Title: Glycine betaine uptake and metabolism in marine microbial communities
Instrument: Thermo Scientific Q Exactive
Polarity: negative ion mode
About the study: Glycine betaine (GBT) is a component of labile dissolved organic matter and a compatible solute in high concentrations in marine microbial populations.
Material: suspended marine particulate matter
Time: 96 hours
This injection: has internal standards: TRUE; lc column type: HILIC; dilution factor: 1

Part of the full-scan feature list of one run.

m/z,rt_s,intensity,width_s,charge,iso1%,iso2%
192.9879,701,1.4e5,9,-,-,-
256.0957,703,2.7e5,12,-,-,-
280.1039,704,2.3e5,10,-,-,-
131.0452,705,1.8e5,12,-,-,-
60.9570,705,2.5e5,8,-,-,-
92.0494,706,1.3e5,29,-,-,-
76.9902,707,2.6e5,22,-,-,-
88.0028,707,1.1e5,10,-,-,-
61.9981,708,1.9e5,7,-,-,-
198.9556,708,1.1e5,7,-,-,-
120.0556,709,6.2e5,8,-,-,-
92.0242,709,5.8e5,8,-,-,-
134.0350,709,5.1e5,5,-,-,-
68.0130,709,4.3e5,13,-,-,-
95.0239,709,3.0e5,9,-,-,-
162.0664,709,2.9e5,10,-,-,-
138.0662,709,2.7e5,5,-,-,-
65.9972,709,2.7e5,6,-,-,-
287.1253,709,2.6e5,10,-,-,-
99.0189,709,2.5e5,7,-,-,-
172.9762,709,2.5e5,11,-,-,-
110.0348,709,2.2e5,8,-,-,-
108.0192,709,2.1e5,7,-,-,-
97.0396,709,1.6e5,11,-,-,-
127.0502,709,1.5e5,8,-,-,-
226.0542,710,3.2e5,240,-,-,-
188.9538,710,1.7e5,59,-,-,-
186.0780,711,2.7e5,8,-,-,-
130.0400,714,6.2e5,4,-,-,-
105.0447,714,6.1e5,4,-,-,-
211.0373,714,6.0e5,10,-,-,-
157.0512,714,5.9e5,4,-,-,-
118.0400,714,5.6e5,8,-,-,-
171.0669,714,4.7e5,8,-,-,-
159.0669,714,4.4e5,4,-,-,-
150.0664,714,4.4e5,4,-,-,-
416.1451,714,3.8e5,8,-,-,-
122.0349,714,3.4e5,14,-,-,-
389.1265,714,2.8e5,13,-,-,-
172.0622,714,2.5e5,7,-,-,-
121.0396,714,2.4e5,7,-,-,-
189.0774,714,2.4e5,13,-,-,-
161.0450,714,2.1e5,18,-,-,-
80.0105,714,1.3e5,6,-,-,-
185.0824,714,1.1e5,7,-,-,-
125.8987,714,1.0e5,21,-,-,-
352.1463,715,5.4e5,13,-,-,-
375.1189,715,1.8e5,12,-,-,-
256.2363,715,9.4e4,18,-,-,-
61.0169,716,2.6e5,15,-,-,-
272.9244,716,1.3e5,13,-,-,-
129.0912,716,7.9e4,7,-,-,-
61.0028,717,3.0e5,5,-,-,-
61.0046,717,2.9e5,18,-,-,-
190.9744,717,1.0e5,17,-,-,-
375.1316,717,2.3e5,17,-,-,-
222.9147,717,1.3e5,16,-,-,-
146.0238,717,1.2e5,18,-,-,-
85.0283,719,9.5e4,7,-,-,-
246.9301,720,1.3e5,7,-,-,-
88.0392,720,1.2e5,12,-,-,-
82.0286,721,4.6e5,5,-,-,-
61.0359,721,4.1e5,114,-,-,-
107.0240,721,2.5e5,4,-,-,-
60.9668,721,1.9e5,18,-,-,-
210.0590,721,1.9e5,40,-,-,-
104.0342,722,1.3e5,11,-,-,-
112.9981,722,1.2e5,10,-,-,-
122.0349,723,2.8e5,10,-,-,-
80.9156,723,1.5e5,7,-,-,-
139.0314,723,1.4e5,10,-,-,-
346.0563,724,3.6e5,12,-,-,-
121.0509,727,4.6e5,15,-,-,-
131.0350,727,4.3e5,4,-,-,-
118.0400,727,3.9e5,11,-,-,-
159.0668,727,3.7e5,15,-,-,-
133.0510,727,2.8e5,20,-,-,-
149.0460,727,2.0e5,9,-,-,-
177.0775,727,1.7e5,12,-,-,-
144.0558,727,1.4e5,12,-,-,-
97.0396,727,9.8e4,12,-,-,-
120.0557,728,3.9e5,14,-,-,-
339.0369,728,2.1e5,12,-,-,-
339.0249,728,1.5e5,15,-,-,-
96.0556,728,1.2e5,11,-,-,-
87.0188,728,1.1e5,6,-,-,-
92.0494,728,1.0e5,11,-,-,-
74.0235,729,2.4e5,17,-,-,-
202.0029,729,2.2e5,13,-,-,-
138.0663,729,1.7e5,17,-,-,-
146.0239,729,1.4e5,10,-,-,-
111.0188,729,1.2e5,6,-,-,-
99.0189,729,1.1e5,18,-,-,-
241.9959,730,9.4e4,9,-,-,-
131.0353,732,3.6e5,10,-,-,-
137.0347,732,1.4e5,17,-,-,-
168.0271,733,6.1e5,14,-,-,-
194.9963,733,2.4e5,8,-,-,-
315.0690,733,1.6e5,9,-,-,-
284.0088,733,1.1e5,8,-,-,-
63.9994,734,2.0e5,30,-,-,-
315.0811,734,1.7e5,6,-,-,-
227.9846,734,1.4e5,7,-,-,-
337.0508,734,1.4e5,8,-,-,-
186.0253,734,4.8e5,16,-,-,-
272.0543,734,1.5e5,7,-,-,-
141.0006,734,1.1e5,8,-,-,-
171.1383,734,1.1e5,7,-,-,-
129.0912,735,9.8e4,12,-,-,-
291.9908,735,8.3e4,13,-,-,-
226.0182,736,2.5e5,14,-,-,-
208.0200,736,1.8e5,13,-,-,-
61.0037,737,2.1e5,20,-,-,-
227.9908,737,1.7e5,7,-,-,-
112.9845,739,1.5e5,9,-,-,-
193.0714,740,3.9e5,12,-,-,-
61.0270,740,3.6e5,20,-,-,-
61.0053,741,2.5e5,17,-,-,-
116.9334,741,1.1e5,22,-,-,-
61.9984,742,2.3e5,9,-,-,-
346.8721,742,1.3e5,7,-,-,-
88.0028,742,9.6e4,11,-,-,-
114.9349,743,1.6e5,4,-,-,-
129.0183,743,9.8e4,11,-,-,-
88.0392,744,2.4e5,9,-,-,-
154.0113,744,1.8e5,16,-,-,-
80.0105,744,1.3e5,14,-,-,-
61.0168,745,3.0e5,10,-,-,-
60.9668,745,2.7e5,23,-,-,-
172.0095,745,1.7e5,13,-,-,-
212.0023,745,1.2e5,6,-,-,-
122.9665,745,1.0e5,9,-,-,-
133.0510,746,1.6e5,10,-,-,-
206.9520,746,1.3e5,17,-,-,-
134.9809,746,1.1e5,23,-,-,-
112.9981,746,1.0e5,9,-,-,-
249.9702,747,1.5e5,21,-,-,-
256.9469,748,8.9e4,9,-,-,-
145.0510,752,5.8e5,7,-,-,-
91.0290,752,5.0e5,7,-,-,-
68.0130,752,3.9e5,8,-,-,-
65.0134,752,3.8e5,12,-,-,-
92.0242,752,3.6e5,6,-,-,-
136.0506,752,3.5e5,5,-,-,-
131.0353,752,3.3e5,12,-,-,-
118.0400,752,2.4e5,11,-,-,-
122.0349,752,2.3e5,9,-,-,-
186.0779,752,2.2e5,9,-,-,-
61.9983,752,1.8e5,7,-,-,-
157.0511,752,1.8e5,10,-,-,-
124.0506,752,1.7e5,19,-,-,-
348.8702,752,1.5e5,11,-,-,-
125.0345,752,1.0e5,9,-,-,-
133.9841,752,9.9e4,7,-,-,-
192.9972,752,9.3e4,9,-,-,-
171.0154,753,5.5e5,13,-,-,-
80.9156,753,1.5e5,22,-,-,-
61.0269,754,3.6e5,14,-,-,-
147.0289,754,3.6e5,16,-,-,-
77.0534,754,3.6e5,11,-,-,-
61.0169,754,3.2e5,17,-,-,-
73.0283,754,2.6e5,21,-,-,-
101.0233,754,2.3e5,14,-,-,-
167.9965,755,2.2e5,13,-,-,-
272.9244,755,1.0e5,11,-,-,-
114.9352,756,2.1e5,46,-,-,-
337.9065,757,4.6e5,59,-,-,-
190.9743,757,1.8e5,19,-,-,-
145.0133,758,3.2e5,12,-,-,-
148.0507,758,2.7e5,7,-,-,-
74.0235,758,1.5e5,12,-,-,-
203.9284,758,9.5e4,8,-,-,-
122.0349,758,1.7e5,4,-,-,-
60.9747,759,1.5e5,24,-,-,-
85.0283,759,1.2e5,9,-,-,-
244.0591,759,1.1e5,13,-,-,-
112.9981,760,1.1e5,6,-,-,-
78.9579,761,1.6e5,18,-,-,-
92.0494,761,1.4e5,16,-,-,-
116.9333,761,1.3e5,14,-,-,-
125.8990,762,1.6e5,37,-,-,-
80.0105,762,1.6e5,14,-,-,-
249.9703,762,1.3e5,27,-,-,-
80.9735,762,1.2e5,7,-,-,-
101.0596,763,2.0e5,83,-,-,-
182.0580,764,1.5e5,9,-,-,-
416.1452,765,2.7e5,9,-,-,-
227.9893,765,2.0e5,41,-,-,-
415.1111,766,1.2e5,11,-,-,-
352.1462,767,4.8e5,10,-,-,-
115.0390,767,1.4e5,30,-,-,-
105.9348,767,1.2e5,23,-,-,-
117.9276,767,1.1e5,8,-,-,-
65.0134,768,4.2e5,7,-,-,-
61.0046,768,2.0e5,10,-,-,-
375.1314,769,2.2e5,13,-,-,-
323.0287,769,2.0e5,11,-,-,-
130.0401,770,4.6e5,4,-,-,-
118.0400,770,4.3e5,6,-,-,-
157.0511,770,4.2e5,9,-,-,-
134.0350,770,3.5e5,12,-,-,-
61.0268,770,3.3e5,13,-,-,-
107.0433,770,2.8e5,9,-,-,-
133.0510,770,2.7e5,9,-,-,-
175.0618,770,2.6e5,7,-,-,-
210.0591,770,1.6e5,104,-,-,-
87.0189,770,7.6e4,9,-,-,-
237.1246,772,1.6e5,9,-,-,-
133.9841,772,1.1e5,9,-,-,-
121.0284,773,4.1e5,5,-,-,-
265.9105,773,1.0e5,6,-,-,-
91.0290,774,6.7e5,4,-,-,-
148.0507,774,4.8e5,6,-,-,-
82.0286,774,4.2e5,9,-,-,-
92.0242,774,3.9e5,9,-,-,-
121.0509,774,3.9e5,12,-,-,-
163.0617,774,3.6e5,7,-,-,-
136.0506,774,3.5e5,18,-,-,-
82.0398,774,3.2e5,7,-,-,-
105.0447,774,3.2e5,6,-,-,-
107.0240,774,3.1e5,3,-,-,-
61.0270,774,3.1e5,14,-,-,-
122.0349,774,3.0e5,9,-,-,-
186.0780,774,2.9e5,7,-,-,-
123.0553,774,2.7e5,14,-,-,-
171.0668,774,2.6e5,8,-,-,-
95.0240,774,2.5e5,11,-,-,-
159.0668,774,2.4e5,13,-,-,-
147.0667,774,2.4e5,9,-,-,-
61.0037,774,2.2e5,7,-,-,-
84.0079,774,2.1e5,113,-,-,-
149.0459,774,1.9e5,7,-,-,-
138.0662,774,1.5e5,7,-,-,-
189.0775,774,1.5e5,5,-,-,-
112.9981,774,1.1e5,8,-,-,-
61.0040,775,2.8e5,25,-,-,-
124.0506,775,1.8e5,16,-,-,-
80.9156,775,1.3e5,11,-,-,-
63.9995,776,1.7e5,12,-,-,-
236.9148,776,9.5e4,8,-,-,-
94.9919,777,1.3e5,34,-,-,-
203.9285,778,2.0e5,11,-,-,-
304.9205,778,1.1e5,15,-,-,-
103.0025,778,3.7e5,17,-,-,-
61.9985,778,1.9e5,9,-,-,-
92.0494,778,1.2e5,5,-,-,-
60.9793,779,2.4e5,7,-,-,-
60.9782,779,2.2e5,28,-,-,-
256.9466,779,1.2e5,11,-,-,-
101.0233,780,1.5e5,24,-,-,-
61.0368,780,1.4e5,11,-,-,-
415.1461,781,3.0e5,12,-,-,-
339.9045,781,2.3e5,78,-,-,-
125.8991,783,1.3e5,9,-,-,-
171.1384,784,1.4e5,23,-,-,-
133.9841,784,1.4e5,11,-,-,-
60.9570,785,2.5e5,13,-,-,-
115.0025,786,1.5e5,23,-,-,-
117.0183,786,1.3e5,8,-,-,-
134.9809,788,1.4e5,12,-,-,-
131.0354,790,3.8e5,9,-,-,-
147.0668,790,1.2e5,6,-,-,-
189.0777,791,1.6e5,10,-,-,-
111.0553,791,1.3e5,11,-,-,-
333.0597,791,1.2e5,12,-,-,-
245.9139,791,1.1e5,11,-,-,-
132.9834,794,4.7e5,68,-,-,-
227.9851,795,2.2e5,26,-,-,-
145.0511,796,5.4e5,7,-,-,-
203.9285,796,1.6e5,8,-,-,-
114.0186,796,1.2e5,6,-,-,-
125.8989,796,1.2e5,14,-,-,-
174.9736,796,1.0e5,12,-,-,-
265.9105,797,1.6e5,19,-,-,-
248.9224,797,1.4e5,16,-,-,-
348.8702,797,1.2e5,22,-,-,-
61.0270,798,3.2e5,69,-,-,-
87.0076,798,1.9e5,24,-,-,-
256.9111,798,1.7e5,10,-,-,-
61.0170,799,2.9e5,18,-,-,-
238.9486,799,2.6e5,42,-,-,-
61.9982,799,2.4e5,13,-,-,-
63.9995,799,1.6e5,19,-,-,-
222.9147,799,1.5e5,55,-,-,-
61.0090,800,1.6e5,15,-,-,-
146.0238,800,1.0e5,15,-,-,-
100.9845,802,2.9e5,81,-,-,-
74.0235,802,2.2e5,11,-,-,-
60.9667,802,2.1e5,21,-,-,-
304.9206,802,1.3e5,34,-,-,-
162.9593,803,1.4e5,49,-,-,-
80.9156,803,1.2e5,19,-,-,-
129.0912,803,1.0e5,16,-,-,-
68.0130,804,5.2e5,20,-,-,-
186.0780,804,2.9e5,20,-,-,-
108.0192,804,2.2e5,8,-,-,-
110.0348,804,2.2e5,20,-,-,-
111.0552,804,1.6e5,8,-,-,-
133.9841,804,1.3e5,20,-,-,-
96.0080,804,1.1e5,19,-,-,-
171.1383,805,1.1e5,13,-,-,-
156.9423,806,3.2e5,42,-,-,-
301.1632,807,1.4e5,11,-,-,-
256.9467,808,1.6e5,26,-,-,-
61.0107,808,1.4e5,5,-,-,-
141.0004,808,1.0e5,12,-,-,-
131.0353,809,5.9e5,8,-,-,-
248.9223,809,1.7e5,11,-,-,-
146.0715,809,1.5e5,16,-,-,-
265.9103,809,1.4e5,14,-,-,-
259.0229,809,7.5e4,13,-,-,-
206.9521,812,1.9e5,52,-,-,-
146.0351,812,1.1e5,15,-,-,-
134.0350,813,3.8e5,18,-,-,-
256.9112,813,2.2e5,20,-,-,-
138.0663,813,1.6e5,16,-,-,-
150.0665,814,3.5e5,22,-,-,-
124.0506,814,1.8e5,12,-,-,-
322.9188,814,1.5e5,14,-,-,-
121.0397,814,1.4e5,9,-,-,-
200.9859,814,1.3e5,11,-,-,-
114.0185,814,1.2e5,21,-,-,-
140.9647,815,4.2e5,60,-,-,-
172.9762,815,3.1e5,64,-,-,-
222.9147,815,2.0e5,29,-,-,-
148.9610,816,3.3e5,70,-,-,-
91.0290,817,6.5e5,11,-,-,-
131.0354,817,6.1e5,4,-,-,-
120.0557,817,5.5e5,9,-,-,-
171.9906,817,4.8e5,10,-,-,-
163.0617,817,4.2e5,36,-,-,-
122.0349,817,4.1e5,10,-,-,-
171.0669,817,4.1e5,12,-,-,-
118.0400,817,3.8e5,12,-,-,-
162.0665,817,2.4e5,18,-,-,-
160.0509,817,2.3e5,8,-,-,-
214.9335,817,1.7e5,65,-,-,-
216.0888,817,1.6e5,6,-,-,-
99.0188,817,1.4e5,6,-,-,-
184.0623,817,1.3e5,13,-,-,-
172.0623,817,1.3e5,9,-,-,-
125.0346,817,1.2e5,6,-,-,-
92.0243,818,4.0e5,10,-,-,-
82.0286,818,3.9e5,19,-,-,-
121.0509,818,3.9e5,17,-,-,-
146.0239,818,1.3e5,10,-,-,-
92.0494,819,1.5e5,39,-,-,-
61.0036,820,3.0e5,17,-,-,-
246.9300,820,2.4e5,58,-,-,-
262.9076,820,1.2e5,5,-,-,-
280.9058,821,2.0e5,52,-,-,-
102.0549,821,1.3e5,6,-,-,-
244.9036,822,1.2e5,8,-,-,-
190.9744,822,1.7e5,58,-,-,-
61.0275,822,1.6e5,8,-,-,-
101.0233,822,1.5e5,7,-,-,-
105.9348,823,1.8e5,7,-,-,-
94.9919,823,1.7e5,42,-,-,-
61.0165,824,2.3e5,6,-,-,-
134.9809,824,1.4e5,31,-,-,-
60.9734,824,1.4e5,9,-,-,-
198.9556,824,1.4e5,16,-,-,-
227.9885,825,2.0e5,13,-,-,-
112.9981,825,1.4e5,10,-,-,-
180.9574,826,4.7e5,63,-,-,-
60.9667,826,2.1e5,13,-,-,-
272.9245,826,1.9e5,59,-,-,-
286.8887,826,1.1e5,6,-,-,-
188.9539,827,2.1e5,29,-,-,-
60.8696,828,6.7e5,7,-,-,-
80.0105,828,1.4e5,62,-,-,-
66.0085,829,2.6e5,5,-,-,-
107.0240,829,2.2e5,8,-,-,-
108.0192,829,1.6e5,11,-,-,-
245.9138,829,1.4e5,7,-,-,-
163.0617,830,3.8e5,7,-,-,-
367.0364,830,3.4e5,13,-,-,-
82.0398,830,2.7e5,9,-,-,-
95.0239,830,2.4e5,31,-,-,-
175.0619,830,2.1e5,24,-,-,-
63.9995,830,1.8e5,9,-,-,-
86.0236,831,2.9e5,6,-,-,-
92.0494,832,1.4e5,11,-,-,-
348.8697,832,1.2e5,15,-,-,-
94.9794,833,6.1e5,302,-,-,-
96.9686,833,3.9e5,9,-,-,-
75.9934,834,2.4e5,126,-,-,-
242.9043,834,1.7e5,7,-,-,-
176.9320,835,2.3e5,8,-,-,-
138.0187,835,1.0e5,13,-,-,-
214.0803,836,1.9e5,43,-,-,-
136.0506,837,5.4e5,6,-,-,-
122.0349,837,5.4e5,8,-,-,-
163.0617,837,5.2e5,5,-,-,-
81.0446,837,4.9e5,18,-,-,-
74.0235,837,2.3e5,16,-,-,-
189.0776,837,1.9e5,14,-,-,-
80.9156,837,1.1e5,6,-,-,-
148.0508,838,6.1e5,7,-,-,-
131.0353,838,4.8e5,10,-,-,-
